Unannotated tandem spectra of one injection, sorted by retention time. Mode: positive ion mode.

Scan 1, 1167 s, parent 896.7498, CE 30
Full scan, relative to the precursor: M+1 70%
102.1275 100
151.0896 4
540.2173 5
555.5821 5
700.8846 5
894.1477 4
896.7413 31

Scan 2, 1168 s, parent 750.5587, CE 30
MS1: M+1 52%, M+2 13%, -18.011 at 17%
83.0856 2
88.1119 100
109.1015 3
121.1008 3
135.1168 3
184.0734 3
253.7723 2
492.4122 2
505.4290 3
507.4294 4
520.4456 3

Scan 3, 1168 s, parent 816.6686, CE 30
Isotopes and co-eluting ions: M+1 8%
95.0851 45
109.1010 34
184.0724 48
197.0806 100
198.0840 99
199.0861 92
623.2767 34

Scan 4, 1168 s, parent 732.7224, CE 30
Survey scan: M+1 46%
88.1120 100
89.0596 31
133.0862 23
313.8759 13

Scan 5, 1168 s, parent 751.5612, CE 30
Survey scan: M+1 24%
88.1119 100
89.1153 11
95.5186 4
98.3046 4
148.6075 5
186.7425 4
195.3341 5

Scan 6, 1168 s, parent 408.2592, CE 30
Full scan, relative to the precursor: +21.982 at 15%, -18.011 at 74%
88.1120 100
97.0651 56
284.7173 37
400.8560 41

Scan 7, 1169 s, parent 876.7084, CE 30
93.0695 69
97.1013 37
107.0857 42
109.1011 77
117.0697 43
119.0862 55
121.1010 45
123.1185 60
133.1015 41
133.8451 33
135.1166 65
146.0856 36
184.0736 45
201.1658 32
416.9482 35
557.4609 100
563.4993 42

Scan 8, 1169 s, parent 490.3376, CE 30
68.1846 9
73.2733 9
78.8135 9
88.1118 100
88.7417 12
102.1278 20
178.5085 10
180.7108 10

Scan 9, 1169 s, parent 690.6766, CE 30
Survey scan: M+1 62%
75.0293 84
88.1121 100
102.1278 79
103.0282 88
109.9543 77
198.9839 77
368.8627 87
563.6038 74

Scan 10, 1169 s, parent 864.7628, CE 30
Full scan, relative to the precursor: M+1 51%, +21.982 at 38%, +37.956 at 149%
95.0854 92
109.1011 74
243.0229 58
561.4877 85
575.5033 100
823.4270 68

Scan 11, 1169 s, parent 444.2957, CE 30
88.1121 100
102.1275 38
153.1820 20

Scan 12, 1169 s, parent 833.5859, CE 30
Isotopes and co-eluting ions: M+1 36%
88.1117 100
102.1278 45
295.3029 51
543.8962 44

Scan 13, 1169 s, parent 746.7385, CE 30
87.0443 33
88.1117 33
89.0596 95
102.1275 62
133.0865 100
139.8866 26
177.1122 42
244.1006 31
688.2070 35

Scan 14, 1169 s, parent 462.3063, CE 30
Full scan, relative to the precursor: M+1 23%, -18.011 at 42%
61.0754 14
88.1118 100
102.1277 61
243.8947 15

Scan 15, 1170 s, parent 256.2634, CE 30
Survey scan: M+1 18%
121.9230 10
146.0935 10
150.0450 10
256.2641 100

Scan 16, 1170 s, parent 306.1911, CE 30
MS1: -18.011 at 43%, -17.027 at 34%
81.8606 91
83.2560 93
85.6475 83
97.8790 84
243.2963 82
250.7058 100
265.9872 98
303.4301 90

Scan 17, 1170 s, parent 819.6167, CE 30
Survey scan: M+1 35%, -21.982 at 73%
88.1113 38
102.1280 100
131.9674 35
184.0728 60
281.1246 34
819.6131 85

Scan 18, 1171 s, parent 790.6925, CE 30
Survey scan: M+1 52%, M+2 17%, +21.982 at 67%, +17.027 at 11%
88.1116 41
89.0597 76
100.9873 43
122.8807 42
133.0859 71
144.8195 35
184.0732 100
244.7924 43
403.9184 39
459.7165 49
639.7653 46
685.3770 44
764.3634 38

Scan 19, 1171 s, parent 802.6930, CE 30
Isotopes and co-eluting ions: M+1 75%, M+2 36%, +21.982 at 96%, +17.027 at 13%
95.0852 45
143.8425 34
184.0736 100
239.2066 37
296.0898 30
339.1572 33
550.3741 39

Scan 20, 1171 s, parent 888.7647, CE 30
93.0701 49
95.0852 78
105.0700 45
107.0852 39
109.1010 67
119.0856 54
121.1015 81
123.1170 46
129.0701 40
131.0857 100
133.1013 53
135.1172 58
145.1015 44
149.1325 40
157.1007 35
159.1167 42
161.1329 35
184.0721 52
201.1644 72
203.1813 42
569.4603 52
575.5045 98

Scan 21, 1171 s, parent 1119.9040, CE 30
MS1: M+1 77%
158.6856 45
313.6472 47
625.5256 100
968.5904 47
991.1478 47

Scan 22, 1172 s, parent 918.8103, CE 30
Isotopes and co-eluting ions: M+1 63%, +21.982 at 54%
116.1908 79
145.2852 90
218.6586 81
374.5797 86
386.2354 87
882.6746 100

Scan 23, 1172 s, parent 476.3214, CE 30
59.0604 45
85.0506 32
88.1119 100
102.1278 42
311.1841 30
458.4169 31

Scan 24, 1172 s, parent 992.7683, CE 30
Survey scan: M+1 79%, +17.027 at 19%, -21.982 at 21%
132.7568 100
146.2633 82
416.2536 84
579.1399 87

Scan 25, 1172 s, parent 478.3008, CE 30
54.0518 1
74.0961 1
88.1119 100
117.9755 1

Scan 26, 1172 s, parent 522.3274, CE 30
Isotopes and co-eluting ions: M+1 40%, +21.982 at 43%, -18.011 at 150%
66.0358 27
88.1120 100
102.1275 29
171.9415 25

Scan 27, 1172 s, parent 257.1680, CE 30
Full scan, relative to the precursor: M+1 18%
71.9125 11
152.9039 12
227.7664 12
257.1674 100

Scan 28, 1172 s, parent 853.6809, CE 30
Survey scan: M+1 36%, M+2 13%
170.0286 91
175.9933 99
477.3763 96
701.3046 90
726.6186 100

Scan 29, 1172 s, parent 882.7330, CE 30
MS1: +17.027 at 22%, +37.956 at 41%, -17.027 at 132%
469.7830 100
491.8590 97
699.8281 99
709.3318 97

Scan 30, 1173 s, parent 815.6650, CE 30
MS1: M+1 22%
91.2150 47
103.7603 45
184.0734 100
197.0820 48
265.2218 49
400.6042 47

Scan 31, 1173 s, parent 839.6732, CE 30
93.0699 54
94.0568 29
95.0856 65
97.1010 44
105.0701 33
109.1011 39
117.0700 36
121.1009 73
123.1163 39
135.1166 48
145.1005 46
149.1328 29
159.1178 35
184.0745 58
201.1630 52
283.2272 43
311.2575 45
519.4409 93
520.4465 100
533.1450 32
596.4836 31
617.8409 29

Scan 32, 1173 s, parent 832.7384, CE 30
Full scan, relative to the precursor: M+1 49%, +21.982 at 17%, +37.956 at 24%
88.1121 100
102.1279 69
147.8965 37
184.0739 94
762.3354 38

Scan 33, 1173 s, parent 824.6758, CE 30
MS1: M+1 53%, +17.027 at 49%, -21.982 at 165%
184.0722 93
275.9344 74
325.2729 100
345.7437 70
546.4543 95

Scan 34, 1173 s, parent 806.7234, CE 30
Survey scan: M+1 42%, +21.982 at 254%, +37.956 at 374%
88.1119 100
115.8843 27
184.0729 64
330.7400 28

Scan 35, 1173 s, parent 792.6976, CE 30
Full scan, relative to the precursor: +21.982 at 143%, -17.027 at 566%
184.0733 93
190.0710 100
238.9447 74
416.1949 77
443.4198 79
461.4861 77
509.8611 82

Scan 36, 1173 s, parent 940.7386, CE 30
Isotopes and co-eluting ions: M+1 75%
105.0697 89
107.0851 77
109.1017 45
119.0854 93
121.1015 70
131.0849 63
133.1016 63
135.1171 82
145.1012 55
159.1175 68
173.1333 50
184.0731 61
201.1648 62
462.2601 40
602.0204 45
612.7992 39
621.4931 100
744.2099 52

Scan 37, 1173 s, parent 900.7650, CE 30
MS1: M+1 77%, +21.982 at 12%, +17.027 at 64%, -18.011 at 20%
114.7939 30
184.0743 100

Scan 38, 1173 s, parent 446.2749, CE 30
59.0602 17
73.9936 12
88.1119 100
102.1275 45

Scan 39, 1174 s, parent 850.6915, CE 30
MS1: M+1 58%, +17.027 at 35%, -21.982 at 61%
93.0700 68
95.0856 95
107.0854 56
109.1012 54
121.1010 100
131.0855 99
135.1168 79
147.1169 52
169.9618 52
184.0734 54
201.1617 52
249.9817 51
265.7234 50
279.2335 62
537.4904 92
589.5142 92
591.4999 49

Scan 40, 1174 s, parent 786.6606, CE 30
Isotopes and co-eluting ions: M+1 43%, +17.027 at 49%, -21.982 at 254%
95.0857 48
121.1013 45
127.9522 37
166.9292 37
184.0737 100
249.9131 48
267.1281 38
519.4453 54
521.4570 53
529.4286 76
547.4744 68

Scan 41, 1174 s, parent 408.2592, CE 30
59.7577 89
68.9866 81
72.5482 81
88.1121 100
136.7233 88
166.9130 76
226.4328 72

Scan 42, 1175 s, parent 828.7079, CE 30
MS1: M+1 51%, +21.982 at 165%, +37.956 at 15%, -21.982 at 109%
109.5046 76
184.0735 100
332.4585 79

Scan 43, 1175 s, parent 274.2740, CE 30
64.0043 11
105.3986 11
126.5358 13
148.6723 12
183.8306 10
203.5488 12
274.2733 100

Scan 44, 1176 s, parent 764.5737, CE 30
81.0697 5
91.1204 3
95.0852 4
97.1014 3
102.1274 100
109.1006 4
121.1012 5
135.1169 5
183.2122 3
242.1745 3
506.4341 4
520.4468 9
521.4471 7

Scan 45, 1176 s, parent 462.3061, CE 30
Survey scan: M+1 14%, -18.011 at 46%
74.9634 16
88.1120 100
99.0436 15
102.1274 60

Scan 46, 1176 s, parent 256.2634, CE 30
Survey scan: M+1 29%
59.9644 9
83.0580 9
85.9309 9
256.2637 100

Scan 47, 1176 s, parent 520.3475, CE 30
59.5407 27
86.1423 28
88.1120 100
97.9514 24
102.1275 64

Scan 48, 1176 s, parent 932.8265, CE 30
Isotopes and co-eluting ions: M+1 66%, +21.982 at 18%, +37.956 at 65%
139.8548 70
253.1969 69
355.0238 77
594.6204 82
791.6296 100

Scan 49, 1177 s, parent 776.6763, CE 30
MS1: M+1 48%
119.3818 52
146.2141 44
184.0738 100
419.3224 48

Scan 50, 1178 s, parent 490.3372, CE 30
57.3333 13
59.0602 15
88.1121 100
151.3548 9
273.4102 12
432.0983 13

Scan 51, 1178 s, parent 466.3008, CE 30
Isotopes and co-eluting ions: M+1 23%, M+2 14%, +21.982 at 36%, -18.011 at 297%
51.1953 82
62.2925 85
85.1435 77
88.1122 96
184.7562 100

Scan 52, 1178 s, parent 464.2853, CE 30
74.0963 100
88.1120 23
102.1277 13
351.7484 9

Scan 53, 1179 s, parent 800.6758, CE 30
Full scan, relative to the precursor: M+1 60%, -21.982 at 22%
95.0852 42
107.0852 46
109.1008 44
121.1011 63
135.1161 61
146.8149 33
174.9482 37
184.0736 100
534.4569 48

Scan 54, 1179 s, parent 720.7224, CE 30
79.9340 12
88.1120 100
107.0857 12
252.1822 14

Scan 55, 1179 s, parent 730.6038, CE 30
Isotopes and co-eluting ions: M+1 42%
80.2555 82
81.2928 72
147.9363 82
153.4063 100
262.8763 82
702.0185 82

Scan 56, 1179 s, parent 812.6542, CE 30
91.0541 64
93.0699 57
95.0857 100
97.1009 33
102.1277 54
109.1014 76
119.0856 47
121.1016 72
123.1167 39
131.0854 35
135.1166 51
159.1167 36
161.1329 42
184.0747 39
197.0807 55
297.2434 61
325.2743 58
493.4258 79
519.4406 45
547.4705 63
583.4738 55
647.5629 32

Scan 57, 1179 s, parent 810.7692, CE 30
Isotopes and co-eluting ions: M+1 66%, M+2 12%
102.1275 100
118.2295 17
184.0735 23
191.4298 14
237.3882 17

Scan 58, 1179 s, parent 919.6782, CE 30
120.9412 11
132.0305 10
171.1091 11
234.8101 10
252.0708 12
351.9934 10
589.5131 12
617.4563 13
665.4429 12
919.6843 100

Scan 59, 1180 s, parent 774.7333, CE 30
83.0860 29
102.1277 91
107.0855 40
109.1011 45
121.1014 55
123.1166 37
135.1168 30
164.0367 30
184.0740 100
244.9987 33
517.4279 56
531.4442 30
533.4567 66
545.4526 35

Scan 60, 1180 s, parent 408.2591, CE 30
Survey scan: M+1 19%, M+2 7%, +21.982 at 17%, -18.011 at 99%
56.9104 43
88.1119 47
90.0627 45
195.1235 100
348.9857 45

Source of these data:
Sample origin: Caenorhabditis elegans
MS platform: Thermo Orbitrap ID-X Tribrid
Sample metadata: medium: NGM plates with OP50, 51 mM NaCl; time: day 1 adult; genotype: osm-8(dr170) ptr-23(dr180) double mutant; method: positive mode lipidomics, C18; material: whole worms (day 1 adults); sample source: C.Elegans tissue
Title: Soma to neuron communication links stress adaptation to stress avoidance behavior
